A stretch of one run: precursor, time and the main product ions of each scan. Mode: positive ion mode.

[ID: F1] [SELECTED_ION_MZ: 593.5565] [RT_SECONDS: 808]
m/z (Th)  abundance
120.056   0.080
136.049   0.054
139.039   0.060
181.081   0.075
209.086   0.057
233.155   0.063
264.988   0.048
279.123   0.053
291.317   0.048
307.277   0.072
308.306   0.051
309.325   0.147
310.309   1.000
311.314   0.207
318.063   0.046
327.337   0.519
337.153   0.053
338.344   0.060
343.139   0.056
414.406   0.055
421.265   0.068
421.322   0.048
535.287   0.051
543.478   0.047
560.340   0.058
591.408   0.051
592.034   0.073
END

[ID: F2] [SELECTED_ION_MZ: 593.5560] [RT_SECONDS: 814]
m/z (Th)  abundance
125.024   0.069
137.059   0.098
159.078   0.058
171.063   0.058
188.029   0.082
206.132   0.069
228.207   0.076
255.129   0.055
272.044   0.062
282.283   0.060
283.114   0.068
283.278   0.088
300.307   0.077
305.133   0.056
305.169   0.062
309.142   0.065
309.325   0.456
310.310   1.000
311.285   0.062
311.316   0.140
327.335   0.272
328.348   0.124
349.986   0.077
350.192   0.072
351.171   0.070
421.274   0.069
590.497   0.058
591.354   0.057
END

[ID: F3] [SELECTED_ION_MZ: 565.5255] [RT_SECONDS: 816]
m/z (Th)  abundance
95.084    0.071
123.081   0.052
137.052   0.158
151.032   0.056
173.076   0.077
177.086   0.058
191.068   0.060
197.078   0.053
209.071   0.062
237.070   0.049
261.115   0.048
261.177   0.050
281.291   0.171
282.279   1.000
283.279   0.232
297.155   0.052
299.300   0.163
309.325   0.098
310.307   0.607
311.305   0.070
327.335   0.081
333.195   0.070
355.312   0.056
356.294   0.058
422.318   0.056
508.402   0.048
562.348   0.047
563.332   0.048
END

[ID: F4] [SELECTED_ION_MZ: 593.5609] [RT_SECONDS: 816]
m/z (Th)  abundance
102.062   0.076
193.086   0.076
205.047   0.063
219.062   0.060
229.056   0.051
234.111   0.054
253.060   0.051
255.117   0.067
256.815   0.054
263.236   0.077
265.262   0.057
269.008   0.056
269.057   0.052
280.086   0.063
307.176   0.054
309.327   0.261
310.310   1.000
311.312   0.231
327.334   0.248
361.182   0.060
435.240   0.055
533.350   0.051
533.464   0.065
560.397   0.054
590.513   0.052
591.295   0.059
591.379   0.060
591.560   0.054
END

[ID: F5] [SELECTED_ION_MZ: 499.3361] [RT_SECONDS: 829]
m/z (Th)  abundance
101.073   0.042
123.040   0.056
123.121   0.065
151.109   0.045
153.049   0.040
175.042   0.042
179.107   0.045
181.086   0.057
197.078   0.065
210.998   0.087
211.024   0.050
230.191   0.045
237.102   0.093
249.106   0.066
271.161   0.128
273.178   1.000
274.183   0.242
275.184   0.076
286.981   0.042
294.094   0.039
296.182   0.055
441.066   0.057
443.058   0.040
443.215   0.045
452.265   0.057
480.449   0.039
END

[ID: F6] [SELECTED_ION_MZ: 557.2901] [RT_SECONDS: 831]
m/z (Th)  abundance
95.090    0.064
124.084   0.087
177.114   0.064
182.190   0.067
233.148   0.075
243.149   0.062
243.290   0.060
246.999   0.062
255.117   0.055
271.136   0.087
271.167   0.138
273.120   0.056
273.180   1.000
274.182   0.215
275.086   0.079
286.055   0.080
300.111   0.061
309.179   0.061
314.206   0.058
321.062   0.063
323.153   0.108
329.130   0.068
351.052   0.076
355.176   0.062
409.216   0.067
498.238   0.063
499.375   0.153
500.374   0.153
END

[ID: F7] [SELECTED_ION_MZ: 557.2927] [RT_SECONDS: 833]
m/z (Th)  abundance
95.084    0.061
123.044   0.068
129.099   0.077
162.104   0.067
172.007   0.083
181.083   0.067
191.031   0.059
195.099   0.065
223.053   0.080
226.039   0.071
227.020   0.079
231.139   0.062
239.150   0.062
248.176   0.064
255.096   0.069
258.142   0.071
265.119   0.088
268.987   0.076
273.180   1.000
274.183   0.225
291.196   0.105
295.129   0.070
295.171   0.071
325.154   0.085
353.125   0.064
499.369   0.432
500.376   0.109
555.427   0.102
END

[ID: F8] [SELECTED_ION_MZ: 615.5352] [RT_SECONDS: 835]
m/z (Th)  abundance
123.041   0.407
181.121   0.206
203.030   0.236
218.082   0.231
235.015   0.231
245.134   0.231
273.181   1.000
275.097   0.241
283.121   0.239
287.156   0.214
305.135   0.223
377.178   0.206
379.156   0.257
408.326   0.228
420.016   0.271
440.244   0.276
499.377   0.298
500.373   0.469
503.288   0.306
503.311   0.474
509.430   0.260
545.255   0.247
556.403   0.223
557.239   0.209
559.263   0.233
561.551   0.212
612.418   0.308
613.531   0.236
END

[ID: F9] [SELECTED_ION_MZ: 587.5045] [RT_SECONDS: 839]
m/z (Th)  abundance
110.075   0.400
137.053   0.472
155.067   0.386
163.068   0.381
211.090   0.367
216.112   0.348
217.074   0.514
218.126   0.386
224.085   0.357
255.120   0.433
297.069   0.329
355.162   0.319
375.199   0.534
383.159   0.381
389.349   0.386
394.208   0.419
397.168   0.443
441.024   0.410
447.247   0.462
461.045   0.353
469.199   0.972
497.315   0.343
525.425   0.472
526.168   0.338
527.445   0.333
567.799   0.410
585.025   0.419
585.432   1.000
END

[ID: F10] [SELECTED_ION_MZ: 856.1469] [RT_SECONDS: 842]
m/z (Th)  abundance
223.062   0.348
224.064   0.297
225.061   0.313
226.946   0.210
241.092   0.199
256.813   0.245
283.101   0.198
285.010   0.518
298.080   0.220
299.057   1.000
300.055   0.371
301.060   0.305
302.055   0.330
355.075   0.700
356.065   0.584
357.071   0.749
358.065   0.355
359.055   0.351
360.031   0.232
361.024   0.853
371.100   0.507
372.108   0.235
373.086   0.428
374.104   0.392
429.094   0.183
431.083   0.367
655.569   0.186
809.527   0.198
END

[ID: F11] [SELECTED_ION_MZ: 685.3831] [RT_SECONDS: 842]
m/z (Th)  abundance
97.066    0.626
111.085   0.532
124.085   0.458
125.135   0.557
181.085   0.493
193.077   0.463
217.928   0.424
226.948   0.611
237.114   0.488
240.088   0.429
253.139   0.429
295.220   0.414
305.003   0.512
311.192   0.483
328.801   0.414
328.929   0.512
355.073   0.591
359.030   0.980
379.179   0.493
405.112   0.675
412.833   0.478
423.129   0.463
429.091   1.000
497.302   0.517
527.075   0.517
609.399   0.458
681.730   0.488
683.487   0.527
END

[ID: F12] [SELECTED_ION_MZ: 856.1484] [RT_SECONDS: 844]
m/z (Th)  abundance
123.043   0.267
136.979   0.285
164.028   0.304
177.051   0.270
204.115   0.316
225.038   0.482
274.870   0.371
298.035   0.298
299.051   0.632
299.091   0.316
301.064   0.344
306.009   0.273
355.068   1.000
356.067   0.794
357.067   0.926
360.022   0.377
361.026   0.267
371.101   0.291
372.979   0.304
374.084   0.294
410.843   0.371
430.086   0.273
539.016   0.298
541.843   0.267
564.989   0.368
608.222   0.319
679.312   0.270
851.573   0.340
END

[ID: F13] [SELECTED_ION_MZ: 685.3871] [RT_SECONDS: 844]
m/z (Th)  abundance
137.053   0.355
138.029   0.294
158.965   0.344
163.056   0.312
167.052   0.351
216.921   1.000
217.078   0.365
218.921   0.397
226.950   0.702
227.960   0.365
251.035   0.514
253.108   0.358
256.055   0.298
273.086   0.379
281.099   0.316
285.129   0.358
290.880   0.404
299.053   0.411
312.977   0.355
327.012   0.379
335.184   0.294
344.863   0.333
354.961   0.294
501.390   0.358
552.332   0.358
567.154   0.301
579.225   0.294
616.584   0.369
END

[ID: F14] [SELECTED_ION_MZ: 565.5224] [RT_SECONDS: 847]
m/z (Th)  abundance
131.005   0.139
148.004   0.093
158.962   0.525
173.026   0.069
177.016   0.069
208.887   0.073
226.952   0.446
235.125   0.073
251.029   0.131
254.944   0.082
281.303   0.135
282.279   0.886
283.281   0.205
291.098   0.071
299.298   0.193
300.997   0.073
309.317   0.150
310.312   1.000
311.308   0.273
313.181   0.074
313.328   0.088
327.331   0.139
361.123   0.078
371.066   0.071
511.213   0.080
519.345   0.067
562.331   0.073
563.309   0.081
END

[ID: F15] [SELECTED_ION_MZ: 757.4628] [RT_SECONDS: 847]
m/z (Th)  abundance
117.086   0.244
138.139   0.239
158.963   0.267
162.999   0.249
216.922   1.000
217.924   0.297
226.949   0.686
227.965   0.289
251.035   0.564
286.972   0.310
295.117   0.348
297.135   0.277
352.826   0.246
352.900   0.691
362.926   0.348
420.889   0.578
468.037   0.256
475.340   0.310
479.262   0.249
496.941   0.322
514.104   0.249
514.865   0.259
531.037   0.249
545.184   0.246
691.501   0.262
717.421   0.267
719.463   0.267
755.002   0.244
END

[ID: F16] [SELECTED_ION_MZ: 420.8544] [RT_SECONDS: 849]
m/z (Th)  abundance
124.091   0.181
142.942   0.062
146.986   0.062
148.936   0.082
149.138   0.088
158.963   1.000
161.017   0.059
163.035   0.065
193.083   0.087
203.049   0.076
216.923   0.679
217.077   0.088
218.918   0.205
226.953   0.503
233.152   0.064
237.078   0.067
251.025   0.059
263.128   0.070
293.151   0.102
293.256   0.086
294.072   0.075
302.067   0.070
312.043   0.066
321.147   0.096
350.991   0.062
358.228   0.087
418.260   0.063
419.291   0.087
END

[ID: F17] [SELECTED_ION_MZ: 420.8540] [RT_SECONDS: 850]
m/z (Th)  abundance
135.074   0.072
158.963   1.000
173.132   0.059
176.968   0.060
197.086   0.098
216.921   0.784
218.049   0.051
218.917   0.140
219.110   0.051
226.951   0.589
230.995   0.056
236.964   0.058
241.047   0.052
247.138   0.058
264.161   0.063
275.164   0.066
293.152   0.069
294.062   0.143
303.112   0.053
329.172   0.054
351.174   0.054
363.304   0.060
378.238   0.051
417.344   0.054
END

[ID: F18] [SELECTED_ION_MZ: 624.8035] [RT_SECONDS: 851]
m/z (Th)  abundance
158.964   0.137
216.922   0.218
218.920   0.072
226.951   0.545
352.895   0.041
455.982   0.031
540.008   0.113
622.028   1.000
623.032   0.201
END

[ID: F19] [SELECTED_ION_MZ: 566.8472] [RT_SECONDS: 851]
m/z (Th)  abundance
158.963   0.694
226.951   1.000
227.951   0.095
239.088   0.035
250.947   0.032
282.276   0.321
283.282   0.046
299.303   0.038
309.323   0.084
310.309   0.251
311.312   0.058
327.335   0.062
362.931   0.040
END

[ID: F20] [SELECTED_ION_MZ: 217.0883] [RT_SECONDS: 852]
m/z (Th)  abundance
108.080   0.368
111.091   0.377
126.040   0.298
135.095   0.329
136.089   0.377
157.059   0.377
162.102   0.627
174.101   1.000
174.125   0.333
177.116   0.338
199.092   0.425
END

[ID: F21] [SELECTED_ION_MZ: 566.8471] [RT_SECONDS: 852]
m/z (Th)  abundance
158.964   0.522
226.951   1.000
227.954   0.050
282.279   0.109
299.307   0.041
310.310   0.153
327.342   0.037
END

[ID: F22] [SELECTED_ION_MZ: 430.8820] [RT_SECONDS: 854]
m/z (Th)  abundance
107.084   0.031
158.963   1.000
176.976   0.031
226.951   0.604
299.169   0.084
300.178   0.031
383.240   0.176
384.245   0.031
387.187   0.044
428.290   0.099
429.299   0.053
END

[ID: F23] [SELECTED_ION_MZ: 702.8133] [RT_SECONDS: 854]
m/z (Th)  abundance
158.964   0.230
226.951   1.000
294.938   0.045
362.926   0.158
430.911   0.045
END

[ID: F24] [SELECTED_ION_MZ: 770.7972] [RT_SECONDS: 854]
m/z (Th)  abundance
158.963   0.101
226.951   1.000
227.956   0.049
294.940   0.041
362.927   0.226
430.913   0.115
END

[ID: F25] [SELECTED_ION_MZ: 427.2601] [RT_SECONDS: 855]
m/z (Th)  abundance
103.124   0.037
107.086   0.040
113.108   0.054
135.081   0.039
158.964   0.040
163.075   0.050
167.105   0.105
168.113   0.062
181.085   0.051
185.115   0.091
195.104   0.085
210.152   0.035
212.127   0.038
213.109   0.072
238.141   0.061
270.167   0.125
280.155   0.073
298.165   1.000
299.169   0.141
336.229   0.105
337.218   0.038
364.223   0.086
381.286   0.223
382.233   0.642
382.274   0.160
383.235   0.115
383.277   0.041
409.276   0.126
END

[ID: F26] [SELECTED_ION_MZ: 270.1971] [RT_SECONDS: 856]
m/z (Th)  abundance
98.059    0.051
124.074   0.037
126.093   0.041
140.107   0.166
141.113   0.049
148.085   0.059
167.118   0.190
168.100   0.265
169.085   0.037
169.106   0.051
179.119   0.056
182.094   0.032
196.135   0.060
207.148   0.282
208.152   0.098
225.158   1.000
226.160   0.126
227.161   0.033
230.138   0.033
254.277   0.030
END

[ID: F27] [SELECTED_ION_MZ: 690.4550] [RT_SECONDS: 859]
m/z (Th)  abundance
103.123   0.063
149.093   0.077
151.986   0.057
195.019   0.049
203.136   0.068
216.073   0.055
219.204   0.104
226.943   0.053
237.222   0.154
240.236   0.062
242.960   0.061
280.266   0.050
313.276   0.069
397.014   0.052
420.894   0.055
500.141   0.059
509.297   0.055
549.488   1.000
549.624   0.059
550.495   0.542
551.492   0.242
552.502   0.097
573.159   0.078
574.561   0.058
575.913   0.070
606.966   0.054
665.967   0.055
687.401   0.050
END

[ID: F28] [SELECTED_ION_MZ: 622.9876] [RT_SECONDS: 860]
m/z (Th)  abundance
245.938   0.056
274.934   0.046
289.942   0.087
290.923   0.064
291.935   0.077
311.948   0.056
329.958   0.145
331.953   0.121
349.962   0.090
351.960   0.150
352.945   0.079
353.951   0.056
373.963   0.057
391.983   0.045
393.969   0.194
395.968   0.047
413.973   0.163
414.956   0.052
415.968   0.105
455.987   0.179
457.983   0.050
475.995   0.262
476.994   0.049
477.990   0.426
540.006   1.000
541.010   0.098
542.012   0.067
558.014   0.498
END

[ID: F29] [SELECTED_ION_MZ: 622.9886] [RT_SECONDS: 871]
m/z (Th)  abundance
125.990   0.044
267.938   0.066
289.941   0.092
311.946   0.043
329.957   0.046
331.951   0.179
333.947   0.046
351.958   0.082
371.963   0.046
373.967   0.049
393.969   0.196
395.966   0.052
413.977   0.129
415.972   0.134
455.986   0.243
457.980   0.073
475.992   0.227
477.987   0.416
478.993   0.061
540.006   1.000
541.006   0.096
558.015   0.222
559.016   0.054
END

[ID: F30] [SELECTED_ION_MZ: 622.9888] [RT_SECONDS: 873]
m/z (Th)  abundance
245.934   0.038
269.935   0.043
289.943   0.058
309.949   0.040
331.955   0.125
333.954   0.054
351.959   0.052
373.963   0.067
391.972   0.038
393.970   0.174
411.978   0.045
413.977   0.174
415.973   0.156
416.952   0.048
455.986   0.206
457.983   0.100
475.992   0.233
477.988   0.341
478.992   0.059
540.006   1.000
541.009   0.118
558.018   0.387
559.020   0.040
END

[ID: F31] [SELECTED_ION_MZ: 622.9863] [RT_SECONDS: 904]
m/z (Th)  abundance
245.938   0.042
247.931   0.046
267.940   0.038
269.938   0.046
287.947   0.046
289.943   0.085
290.926   0.041
309.952   0.042
329.961   0.037
331.954   0.125
333.949   0.048
351.959   0.110
353.955   0.069
371.963   0.040
373.962   0.046
393.970   0.231
413.975   0.172
415.973   0.119
455.986   0.203
457.982   0.074
475.994   0.286
477.988   0.364
478.990   0.040
540.005   1.000
541.006   0.115
558.016   0.357
559.013   0.040
END

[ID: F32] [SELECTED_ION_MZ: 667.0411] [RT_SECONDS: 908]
m/z (Th)  abundance
340.210   0.032
358.954   0.033
360.012   0.034
413.002   0.036
457.992   0.037
477.987   0.034
481.188   0.038
509.818   0.032
530.703   0.031
532.760   0.034
540.012   0.104
557.994   0.033
583.759   0.037
583.870   0.045
602.021   0.048
614.363   0.036
622.029   1.000
623.033   0.182
624.038   0.050
627.872   0.060
END

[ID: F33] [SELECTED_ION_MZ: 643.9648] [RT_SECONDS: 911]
m/z (Th)  abundance
224.091   0.362
231.016   0.321
275.130   0.384
300.982   0.312
339.893   0.406
372.777   0.317
390.352   0.326
435.687   0.362
441.209   0.420
450.254   0.330
475.925   0.330
486.801   0.402
487.340   0.339
490.818   0.768
493.427   0.295
517.975   0.366
520.741   0.379
532.785   0.330
541.017   0.344
549.961   0.303
554.627   0.317
557.741   0.353
570.576   0.339
571.273   0.339
575.012   0.433
602.019   1.000
603.003   0.330
END

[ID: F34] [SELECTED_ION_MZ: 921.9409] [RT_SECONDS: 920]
m/z (Th)  abundance
138.054   0.561
139.096   0.390
332.128   0.455
438.293   0.428
455.925   0.385
536.849   0.358
622.009   1.000
623.029   0.545
677.963   0.401
678.832   0.396
729.926   0.396
748.396   0.578
749.831   0.358
771.943   0.471
789.994   0.845
790.872   0.358
802.677   0.364
803.602   0.455
810.508   0.439
813.011   0.385
844.660   0.407
850.289   0.455
863.935   0.407
END

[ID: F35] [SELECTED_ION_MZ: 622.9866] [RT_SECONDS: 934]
m/z (Th)  abundance
204.972   0.039
269.936   0.049
287.946   0.053
289.942   0.065
290.927   0.047
311.948   0.047
331.953   0.136
333.948   0.052
349.964   0.042
351.959   0.095
352.944   0.043
353.952   0.053
371.964   0.039
373.963   0.063
393.969   0.247
395.966   0.051
413.977   0.159
415.973   0.148
455.989   0.172
457.983   0.063
475.993   0.186
477.990   0.311
478.985   0.048
540.007   1.000
541.012   0.122
558.016   0.309
END

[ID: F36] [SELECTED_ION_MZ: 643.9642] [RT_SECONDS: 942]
m/z (Th)  abundance
229.924   0.223
231.896   0.208
274.932   0.212
282.920   0.154
332.968   0.161
364.866   0.252
365.015   0.248
409.775   0.192
434.883   0.161
459.979   0.149
464.376   0.149
482.867   0.181
484.909   0.163
485.827   0.270
490.015   0.196
494.777   0.147
507.764   0.181
530.856   0.181
537.760   0.176
544.813   0.176
545.818   0.214
559.027   0.178
602.025   1.000
630.126   0.196
END

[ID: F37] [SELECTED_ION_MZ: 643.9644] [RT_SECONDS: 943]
m/z (Th)  abundance
302.826   0.286
331.948   0.231
412.751   0.238
421.784   0.276
446.160   0.228
448.756   0.245
497.876   0.259
505.261   0.248
517.730   0.279
521.739   0.276
525.322   0.262
545.991   0.303
549.827   0.231
561.925   0.241
568.752   0.252
602.027   1.000
603.029   0.321
609.029   0.317
622.028   0.335
END

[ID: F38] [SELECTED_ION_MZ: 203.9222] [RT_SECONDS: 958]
m/z (Th)  abundance
98.976    0.133
132.902   0.270
148.910   0.123
148.963   0.178
149.905   0.270
149.967   0.139
163.033   0.100
166.923   0.125
166.946   0.517
167.915   1.000
168.018   0.152
168.923   0.235
176.953   0.112
182.903   0.106
184.951   0.109
185.039   0.098
185.923   0.726
186.936   0.280
194.895   0.141
END

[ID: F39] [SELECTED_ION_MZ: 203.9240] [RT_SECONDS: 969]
m/z (Th)  abundance
116.962   0.166
126.956   0.206
130.911   0.172
148.934   0.143
149.904   0.294
156.985   0.174
159.932   0.170
166.946   0.268
167.009   0.164
167.102   0.215
167.911   0.438
168.924   0.321
169.926   0.149
177.915   0.390
184.953   0.560
185.925   1.000
186.048   0.202
186.932   0.566
END

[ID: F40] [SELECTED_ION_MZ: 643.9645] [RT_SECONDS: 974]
m/z (Th)  abundance
175.039   0.520
268.925   0.575
297.078   0.595
307.898   0.380
335.961   0.500
352.027   0.350
401.067   0.330
435.980   0.520
440.839   0.340
446.788   0.410
463.917   0.415
471.336   0.340
488.805   0.415
497.785   0.355
518.003   0.330
540.016   0.330
545.322   0.415
587.733   0.470
588.779   0.340
601.215   0.365
602.028   1.000
603.015   0.560
618.678   0.425
622.065   0.435
END

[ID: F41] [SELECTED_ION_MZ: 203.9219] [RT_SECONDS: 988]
m/z (Th)  abundance
102.952   0.228
116.976   0.277
120.952   0.170
128.941   0.196
129.070   0.216
132.901   0.241
133.904   0.201
148.962   0.338
149.904   0.193
149.936   0.287
160.024   0.239
166.943   0.670
167.919   0.886
168.913   0.358
177.901   0.196
178.922   0.198
184.940   0.228
185.927   1.000
186.934   0.510
186.996   0.196
188.940   0.170
190.960   0.310
END

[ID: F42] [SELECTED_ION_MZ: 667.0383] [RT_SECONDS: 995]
m/z (Th)  abundance
477.987   0.065
540.006   0.107
622.029   1.000
623.033   0.122
END

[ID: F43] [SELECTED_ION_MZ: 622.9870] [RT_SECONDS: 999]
m/z (Th)  abundance
125.992   0.042
274.930   0.039
287.946   0.047
289.943   0.075
290.926   0.037
291.939   0.037
331.952   0.124
333.949   0.040
351.962   0.086
373.964   0.048
393.969   0.211
395.962   0.047
413.977   0.149
415.971   0.112
455.987   0.190
457.985   0.044
475.993   0.208
477.989   0.415
540.006   1.000
541.009   0.127
558.015   0.316
END

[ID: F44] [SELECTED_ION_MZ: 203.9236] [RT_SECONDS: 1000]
m/z (Th)  abundance
118.968   0.296
132.921   0.218
133.971   0.240
143.999   0.207
148.959   0.302
159.971   0.302
160.995   0.221
166.946   0.187
167.916   1.000
168.923   0.332
177.909   0.341
183.933   0.187
185.927   0.606
186.930   0.573
188.020   0.210
END

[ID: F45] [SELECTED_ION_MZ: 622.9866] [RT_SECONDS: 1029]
m/z (Th)  abundance
269.935   0.053
287.945   0.048
289.942   0.072
291.937   0.048
311.947   0.043
329.958   0.053
331.952   0.133
351.958   0.082
353.955   0.050
391.973   0.051
393.970   0.251
413.976   0.136
415.972   0.119
455.986   0.186
457.984   0.047
475.993   0.193
477.990   0.418
478.988   0.061
540.005   1.000
541.009   0.146
558.017   0.350
END

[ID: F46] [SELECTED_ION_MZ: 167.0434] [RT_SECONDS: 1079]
m/z (Th)  abundance
114.955   0.032
115.004   0.158
120.076   0.041
122.993   0.046
130.025   0.054
131.087   0.041
132.970   0.046
133.014   0.454
133.052   0.042
134.018   0.059
149.041   0.168
151.024   1.000
152.023   0.120
153.020   0.126
156.995   0.048
159.002   0.051
END

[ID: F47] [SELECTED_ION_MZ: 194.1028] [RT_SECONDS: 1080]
m/z (Th)  abundance
107.051   0.643
107.929   0.071
108.052   0.055
130.985   0.069
133.988   0.083
135.043   1.000
136.046   0.130
148.938   0.062
148.953   0.062
150.093   0.058
153.954   0.060
155.971   0.067
162.908   0.061
163.109   0.080
167.004   0.084
171.014   0.336
174.117   0.055
186.996   0.054
END

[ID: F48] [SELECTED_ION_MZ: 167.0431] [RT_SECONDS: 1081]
m/z (Th)  abundance
115.005   0.104
120.083   0.123
133.013   0.464
150.057   0.134
151.025   1.000
152.027   0.172
153.025   0.174
END

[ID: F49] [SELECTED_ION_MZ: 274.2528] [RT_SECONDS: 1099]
m/z (Th)  abundance
102.094   0.140
103.082   0.130
106.084   0.177
123.081   0.059
139.115   0.076
149.104   0.054
150.933   0.059
167.023   0.073
168.112   0.072
202.981   0.062
207.124   0.082
210.111   0.056
227.103   0.062
227.140   0.057
230.245   0.198
239.126   0.069
256.224   0.056
256.263   1.000
257.271   0.170
END

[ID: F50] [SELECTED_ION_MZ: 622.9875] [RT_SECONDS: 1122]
m/z (Th)  abundance
287.947   0.040
289.942   0.075
290.924   0.052
329.958   0.042
331.952   0.112
333.948   0.043
351.961   0.085
353.951   0.055
373.963   0.041
393.969   0.193
411.982   0.040
413.976   0.153
415.970   0.147
455.987   0.216
457.984   0.048
475.995   0.216
477.986   0.355
478.987   0.048
540.006   1.000
541.007   0.117
558.017   0.295
END

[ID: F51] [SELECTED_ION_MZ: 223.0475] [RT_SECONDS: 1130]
m/z (Th)  abundance
165.028   0.246
169.031   0.227
170.919   0.224
176.121   0.229
190.997   1.000
192.000   0.395
197.978   0.229
207.030   0.572
208.024   0.279
209.012   0.622
210.004   0.260
210.981   0.191
212.034   0.238
END

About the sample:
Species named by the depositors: Colostethus panamansis
Acquired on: maXis
Study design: Bacterial isolates cultured from the skin of Panamanian rocket frogs were extracted and profiled by LC-MS/MS to map metabolites onto a 3D frog model. Isolates come from dorsal and ventral body regions of four frogs. Controls include an R2A medium blank and pure compounds.
Extract: ethyl acetate
Setting: dorsal skin
Medium: R2A broth
Study: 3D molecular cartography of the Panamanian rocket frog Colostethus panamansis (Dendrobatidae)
